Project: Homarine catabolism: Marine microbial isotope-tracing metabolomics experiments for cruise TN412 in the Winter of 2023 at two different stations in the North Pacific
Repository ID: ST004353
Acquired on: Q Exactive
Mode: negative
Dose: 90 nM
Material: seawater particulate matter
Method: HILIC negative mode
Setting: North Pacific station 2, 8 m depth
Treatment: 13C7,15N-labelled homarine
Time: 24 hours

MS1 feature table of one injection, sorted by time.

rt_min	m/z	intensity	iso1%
14.18	137.046	1.1e5	-
14.18	92.032	1.0e5	-
14.18	204.089	9.7e4	-
14.18	188.057	9.7e4	-
14.18	72.008	9.5e4	-
14.18	193.073	8.4e4	-
14.18	131.043	7.9e4	-
14.18	169.051	7.5e4	-
14.18	72.992	6.9e4	-
14.18	188.094	6.4e4	-
14.18	139.062	5.7e4	-
14.18	241.084	5.6e4	-
14.18	144.019	5.0e4	-
14.18	185.046	4.8e4	-
14.18	93.019	4.8e4	-
14.18	92.013	4.7e4	-
14.19	164.082	1.3e5	-
14.21	248.922	5.0e4	-
14.22	272.924	6.2e4	-
14.22	174.974	5.8e4	-
14.24	121.028	1.0e5	-
14.26	96.959	2.1e5	-
14.26	162.959	1.5e5	-
14.26	61.004	8.0e4	-
14.26	157.011	4.8e4	-
14.27	141.965	6.4e4	-
14.27	230.105	5.5e4	-
14.27	83.032	4.7e4	-
14.27	141.066	4.7e4	-
14.29	188.954	7.1e4	-
14.29	191.975	5.0e4	-
14.30	172.976	1.7e5	-
14.30	198.956	9.6e4	-
14.30	61.027	7.7e4	-
14.32	190.974	1.1e5	-
14.32	155.036	7.1e4	-
14.32	180.077	5.6e4	-
14.35	132.983	4.4e5	-
14.35	265.910	6.6e4	-
14.36	121.029	1.0e5	-
14.36	61.006	7.3e4	-
14.38	166.957	4.2e5	-
14.38	180.958	4.1e5	-
14.38	80.011	4.0e5	-
14.38	162.959	3.4e5	-
14.38	156.942	2.7e5	-
14.38	228.932	2.3e5	-
14.38	246.930	2.2e5	-
14.38	96.959	2.0e5	-
14.38	222.915	1.6e5	-
14.38	144.974	1.3e5	-
14.38	294.905	9.4e4	-
14.38	312.902	9.3e4	-
14.38	304.921	5.6e4	-
14.38	88.003	5.2e4	-
14.38	206.937	5.2e4	-
14.43	256.911	5.7e4	-
14.47	61.001	2.6e5	-
14.47	133.984	1.3e5	-
14.50	122.035	5.1e5	-
14.50	117.020	7.8e4	-
14.50	125.071	5.2e4	-
14.55	211.074	5.4e4	-
14.57	66.009	5.2e5	-
14.57	98.035	8.9e4	-
14.57	245.914	6.1e4	-
14.60	322.919	5.9e4	-
14.63	76.990	3.9e5	-
14.63	61.017	3.1e5	-
14.68	256.947	6.9e4	-
14.77	253.903	5.5e4	-
14.79	75.993	3.4e5	-
14.80	61.017	4.4e5	-
14.82	66.009	4.4e5	-
14.82	134.981	1.3e5	-
14.82	206.952	1.0e5	-
14.85	257.921	6.1e4	-
14.87	148.961	2.6e5	-
14.88	132.983	4.1e5	-
14.88	135.944	1.9e5	-
14.93	203.093	6.0e4	-
14.94	214.080	1.3e5	-
14.96	162.066	5.5e5	-
14.96	121.040	5.3e5	-
14.96	186.078	4.7e5	-
14.96	160.051	4.2e5	-
14.96	146.071	3.8e5	-
14.96	146.035	3.8e5	-
14.96	96.056	3.7e5	-
14.96	119.024	3.7e5	-
14.96	198.078	3.3e5	-
14.96	103.998	3.2e5	-
14.96	172.062	2.8e5	-
14.96	115.075	2.3e5	-
14.96	135.055	1.8e5	-
14.97	80.964	5.1e5	-
14.97	89.013	3.7e5	-
14.99	61.115	2.8e5	-
15.00	75.008	3.2e5	-
15.02	100.959	4.7e5	-
15.03	149.046	5.4e5	-
15.05	116.024	4.6e5	-
15.05	226.958	3.7e5	-
15.05	134.071	3.1e5	-
15.06	147.067	5.4e5	-
15.06	198.919	4.4e5	-
15.08	157.015	3.3e5	-
15.09	96.984	3.7e5	-
15.09	96.934	3.2e5	-
15.11	195.931	5.5e5	-
15.11	61.115	3.1e5	-
15.15	138.066	3.7e5	-
15.17	218.894	4.4e5	-
15.19	137.940	5.5e5	-
15.19	87.044	3.5e5	-
15.20	218.905	2.7e5	-
15.22	149.046	3.8e5	-
15.22	174.937	3.7e5	-
15.22	98.024	3.6e5	-
15.22	177.078	3.1e5	-
15.23	96.713	4.4e5	-
15.23	116.024	3.5e5	-
15.23	187.062	3.2e5	-
15.23	108.039	2.2e5	-
15.23	142.040	1.6e5	-
15.25	115.075	3.0e5	-
15.26	434.814	2.4e5	-
15.28	61.001	5.5e5	-
15.28	108.019	5.0e5	-
15.28	61.017	3.4e5	-
15.28	160.051	3.2e5	-
15.28	190.073	2.6e5	-
15.28	198.078	2.5e5	-
15.30	147.067	5.0e5	-
15.30	186.078	3.8e5	-
15.30	97.040	3.6e5	-
15.30	172.062	3.4e5	-
15.30	137.035	3.0e5	-
15.30	113.035	1.8e5	-
15.30	169.051	1.4e5	-
15.31	103.998	4.5e5	-
15.31	93.033	2.5e5	-
15.31	166.062	1.8e5	-
15.31	87.008	1.6e5	-
15.31	532.769	1.3e5	-
15.33	139.050	2.2e5	-
15.33	104.024	2.0e5	-
15.33	79.029	1.4e5	-
15.34	67.029	3.1e5	-
15.34	108.056	2.8e5	-
15.34	135.944	2.2e5	-
15.34	96.056	2.2e5	-
15.34	165.077	1.8e5	-
15.34	174.067	1.7e5	-
15.36	175.062	5.6e5	-
15.36	121.040	4.7e5	-
15.36	144.056	3.9e5	-
15.36	202.073	2.9e5	-
15.36	135.055	2.7e5	-
15.36	119.060	2.4e5	-
15.36	135.067	1.8e5	-
15.36	225.089	1.5e5	-
15.36	159.030	1.3e5	-
15.36	188.057	1.1e5	-
15.37	89.013	3.3e5	-
15.37	73.028	1.8e5	-
15.37	214.081	1.6e5	-
15.37	176.082	1.1e5	-
15.39	161.083	2.0e5	-
15.39	178.062	1.3e5	-
15.39	84.008	1.2e5	-
15.39	255.233	1.1e5	-
15.39	137.054	1.0e5	-
15.39	230.105	1.0e5	-
15.41	189.078	3.8e5	-
15.41	133.040	3.2e5	-
15.41	146.035	2.6e5	-
15.41	201.078	1.7e5	-
15.41	123.019	1.6e5	-
15.41	147.030	1.5e5	-
15.41	196.885	1.3e5	-
15.41	151.050	1.1e5	-
15.41	147.056	9.4e4	-
15.41	165.041	8.6e4	-
15.41	119.048	7.4e4	-
15.42	166.054	1.7e5	-
15.42	158.072	1.1e5	-
15.42	95.979	1.0e5	-
15.42	249.970	8.7e4	-
15.44	69.008	3.1e5	-
15.44	76.003	1.4e5	-
15.44	179.057	1.3e5	-
15.44	121.059	9.0e4	-
15.44	149.054	8.6e4	-
15.44	72.992	8.0e4	-
15.44	135.038	7.9e4	-
15.44	119.035	7.4e4	-
15.44	336.847	7.3e4	-
15.44	132.039	5.6e4	-
15.44	131.061	5.1e4	-
15.46	76.969	1.6e5	-
15.46	66.017	5.8e4	-
15.46	154.965	5.4e4	-
15.47	141.001	7.5e4	-
15.47	210.908	6.5e4	-
15.49	88.003	5.0e4	-
15.50	183.067	1.3e5	-
15.50	199.062	7.6e4	-
15.52	176.932	1.6e5	-
15.52	213.089	1.1e5	-
15.52	255.100	7.1e4	-
15.52	201.089	6.5e4	-
15.52	296.870	6.2e4	-
15.52	182.047	5.9e4	-
15.52	123.038	4.8e4	-
15.55	117.020	1.3e5	-
15.55	158.934	6.3e4	-
15.55	71.013	5.1e4	-
15.57	96.969	1.9e5	-
15.57	91.021	1.6e5	-
15.57	128.967	1.4e5	-
15.58	98.966	7.6e4	-
15.58	234.923	5.3e4	-
15.63	80.964	3.3e5	-
15.64	116.927	4.4e5	-
15.64	61.017	4.1e5	-
15.64	107.024	3.7e5	-
15.66	76.987	4.4e5	-
15.68	61.017	2.7e5	-
15.69	132.983	2.8e5	-
15.71	158.072	1.2e5	-
15.71	172.051	8.1e4	-
15.71	164.057	5.9e4	-
15.71	223.074	5.1e4	-
15.71	109.003	4.8e4	-
15.72	107.024	4.9e5	-
15.72	117.020	1.4e5	-
15.72	156.056	1.2e5	-
15.72	61.027	6.0e4	-
15.72	96.044	5.8e4	-
15.72	224.094	5.6e4	-
15.72	115.050	5.5e4	-
15.72	242.105	5.0e4	-
15.72	139.062	4.9e4	-
15.74	84.019	1.8e5	-
15.74	61.001	1.6e5	-
15.74	114.019	1.5e5	-
15.74	191.093	9.8e4	-
15.74	83.032	5.4e4	-
15.74	153.066	4.7e4	-
15.75	187.073	5.1e4	-
15.77	194.930	8.4e4	-
15.77	99.925	5.5e4	-
15.77	112.998	4.6e4	-
15.79	190.062	6.9e4	-
15.80	242.904	6.2e4	-
15.85	85.003	5.7e4	-
15.87	93.008	4.0e5	-
15.87	148.961	1.7e5	-
15.88	132.983	3.5e5	-
15.88	196.062	9.4e4	-
15.88	123.067	5.0e4	-
15.90	232.084	5.6e4	-
15.91	65.997	5.2e5	-
15.91	138.066	3.8e5	-
15.91	108.056	2.0e5	-
15.91	139.050	1.7e5	-
15.91	98.035	1.6e5	-
15.91	96.008	1.5e5	-
15.91	138.030	1.4e5	-
15.91	133.059	1.3e5	-
15.91	200.094	1.3e5	-
15.91	108.039	1.1e5	-
15.91	175.024	1.1e5	-
15.91	94.040	1.0e5	-
15.91	143.035	9.6e4	-
15.91	213.089	8.0e4	-
15.91	226.073	7.9e4	-
15.91	229.084	6.6e4	-
15.91	172.070	5.9e4	-
15.91	123.030	5.6e4	-
15.91	160.070	5.6e4	-
15.91	64.018	5.0e4	-
15.91	167.057	4.6e4	-
15.93	110.043	1.6e5	-
15.93	185.083	1.3e5	-
15.93	217.073	6.0e4	-
15.93	119.043	5.9e4	-
15.93	255.100	5.7e4	-
15.93	179.093	5.4e4	-
15.93	192.077	4.7e4	-
15.95	237.089	5.7e4	-
15.96	61.017	3.2e5	-
15.96	121.029	6.7e4	-
15.96	170.047	6.5e4	-
15.96	125.071	6.4e4	-
15.96	234.923	5.7e4	-
15.96	168.041	5.3e4	-
15.96	220.084	4.7e4	-
15.96	190.081	4.6e4	-
16.03	81.045	5.6e5	-
16.03	211.073	7.1e4	-
16.10	140.965	2.2e5	-
16.12	118.004	6.5e4	-
16.14	149.082	6.6e4	-
16.14	115.050	4.9e4	-
16.15	61.001	1.4e5	-
16.15	213.089	9.0e4	-
16.15	181.073	5.7e4	-
16.15	71.013	5.6e4	-
16.15	149.071	4.7e4	-
16.15	219.088	4.6e4	-
16.17	214.081	1.1e5	-
16.18	66.017	5.2e4	-
16.20	93.008	4.3e5	-
16.20	108.019	4.2e5	-
16.20	79.029	1.4e5	-
16.20	151.062	1.3e5	-
16.20	149.035	7.6e4	-
16.20	154.061	7.3e4	-
16.20	242.105	6.5e4	-
16.20	178.073	6.5e4	-
16.20	85.003	6.0e4	-
16.20	132.039	6.0e4	-
16.20	218.105	6.0e4	-
16.20	142.962	5.2e4	-
16.22	133.051	5.5e5	-
16.22	140.046	1.6e5	-
16.22	188.057	1.5e5	-
16.22	104.024	1.5e5	-
16.22	164.082	1.3e5	-
16.22	137.046	1.3e5	-
16.22	92.032	1.2e5	-
16.22	155.036	8.4e4	-
16.22	176.082	8.3e4	-
16.22	135.038	6.6e4	-
16.22	103.029	6.1e4	-
16.22	206.068	5.8e4	-
16.22	92.013	4.9e4	-
16.26	61.027	7.5e4	-
16.26	146.046	7.5e4	-
16.28	107.037	1.1e5	-
16.28	240.871	8.8e4	-
16.28	188.094	8.5e4	-
16.28	238.870	7.1e4	-
16.28	187.073	6.7e4	-
16.28	138.019	5.9e4	-
16.28	78.918	5.9e4	-
16.28	182.056	5.1e4	-
16.28	197.083	4.9e4	-
16.28	257.116	4.8e4	-
16.28	164.057	4.6e4	-
16.29	234.872	5.1e4	-
16.31	107.060	5.5e4	-
16.32	220.084	5.8e4	-
16.34	61.017	3.0e5	-
16.34	133.984	1.4e5	-
16.34	193.073	1.0e5	-
16.34	172.051	9.7e4	-
16.34	61.036	8.1e4	-
16.34	176.057	7.5e4	-
16.34	144.019	6.0e4	-
16.34	109.051	5.2e4	-
16.34	237.871	5.0e4	-
16.34	215.094	4.9e4	-
16.36	158.055	5.2e4	-
16.36	85.003	5.0e4	-
16.36	192.089	4.8e4	-
16.36	153.030	4.7e4	-
16.47	117.928	1.1e5	-
16.47	257.922	4.7e4	-
16.48	80.964	4.8e5	-
16.54	61.002	8.5e4	-
16.54	61.027	6.8e4	-
16.61	98.966	4.6e4	-
16.64	82.029	5.0e5	7
16.67	81.045	4.7e5	-
16.67	61.036	7.5e4	-
16.73	61.017	4.7e5	-
16.75	117.928	1.6e5	-
16.76	215.094	5.2e4	-
16.78	150.959	5.0e4	-
16.80	140.965	2.3e5	-
16.80	61.002	1.4e5	-
16.80	151.070	5.0e4	-
16.81	242.105	5.1e4	-
16.83	110.043	1.3e5	-
16.83	101.060	1.3e5	-
16.83	102.055	5.6e4	-
16.83	207.088	5.5e4	-
16.83	257.921	5.4e4	-
16.83	265.910	4.8e4	-
16.84	94.040	1.3e5	-
16.84	139.062	5.1e4	-
16.86	61.036	8.7e4	-
16.86	71.013	5.2e4	-
16.86	203.928	4.7e4	-
16.87	177.041	5.9e4	-
16.90	236.915	5.1e4	-
16.92	140.965	5.4e5	-
